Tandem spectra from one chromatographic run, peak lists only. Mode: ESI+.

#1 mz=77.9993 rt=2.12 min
{"mz": [55.9352, 72.9378, 74.9983, 75.4967, 77.9994],
 "intensity": [7, 100, 3, 6, 3]}

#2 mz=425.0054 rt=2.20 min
{"mz": [136.0621, 170.9145, 188.9250, 207.9923, 248.9250, 250.0030, 266.9356, 267.8531, 276.0190, 286.0031, 287.9583, 304.0120, 305.9674, 311.9590, 325.9743, 365.9706, 383.9806, 401.9900],
 "intensity": [50, 13, 13, 13, 32, 13, 21, 8, 11, 26, 100, 40, 12, 12, 21, 9, 20, 71]}

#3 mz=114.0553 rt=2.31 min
{"mz": [72.9378, 82.0293, 90.9482, 114.0553],
 "intensity": [100, 6, 15, 5]}

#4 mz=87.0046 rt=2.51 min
{"mz": [53.0031, 55.9352, 69.0706, 72.9378, 77.9994, 87.0046],
 "intensity": [7, 6, 58, 100, 8, 40]}

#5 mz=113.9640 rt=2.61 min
{"mz": [72.9378, 90.9482, 113.9640],
 "intensity": [100, 22, 11]}

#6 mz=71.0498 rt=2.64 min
{"mz": [53.0030, 53.0394, 53.9399, 55.9352, 59.5219, 71.0498],
 "intensity": [4, 3, 2, 21, 2, 100]}

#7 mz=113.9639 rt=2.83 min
{"mz": [72.9378, 90.9482, 113.9640],
 "intensity": [100, 26, 11]}

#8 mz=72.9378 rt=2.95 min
{"mz": [53.0394, 55.0551, 55.9352, 58.0421, 61.0112, 72.9378],
 "intensity": [2, 26, 19, 1, 2, 100]}

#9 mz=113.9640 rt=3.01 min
{"mz": [72.9378, 90.9482, 113.9640],
 "intensity": [100, 31, 11]}

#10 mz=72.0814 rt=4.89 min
{"mz": [53.0394, 55.0551, 56.0503, 57.0581, 72.0815],
 "intensity": [2, 61, 2, 18, 100]}

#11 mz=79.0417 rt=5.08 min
{"mz": [51.0237, 53.0394, 56.9656, 57.9356, 58.5054, 61.0114, 63.9678, 63.9985, 67.5106, 72.9376, 74.9381, 76.5158, 77.0393],
 "intensity": [7, 49, 100, 7, 49, 10, 3, 35, 62, 4, 5, 21, 13]}

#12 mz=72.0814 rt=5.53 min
{"mz": [53.0394, 55.0551, 56.0503, 57.0581, 72.0815],
 "intensity": [4, 100, 5, 30, 89]}

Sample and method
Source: Caenorhabditis elegans
Mass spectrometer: Q Exactive HF
Study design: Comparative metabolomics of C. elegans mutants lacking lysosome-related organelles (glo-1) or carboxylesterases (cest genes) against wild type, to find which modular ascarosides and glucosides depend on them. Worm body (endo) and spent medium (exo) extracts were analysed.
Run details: material: spent medium (exo-metabolome); genotype: glo-1 null mutant; method: MS2 acquisition: top5
Project: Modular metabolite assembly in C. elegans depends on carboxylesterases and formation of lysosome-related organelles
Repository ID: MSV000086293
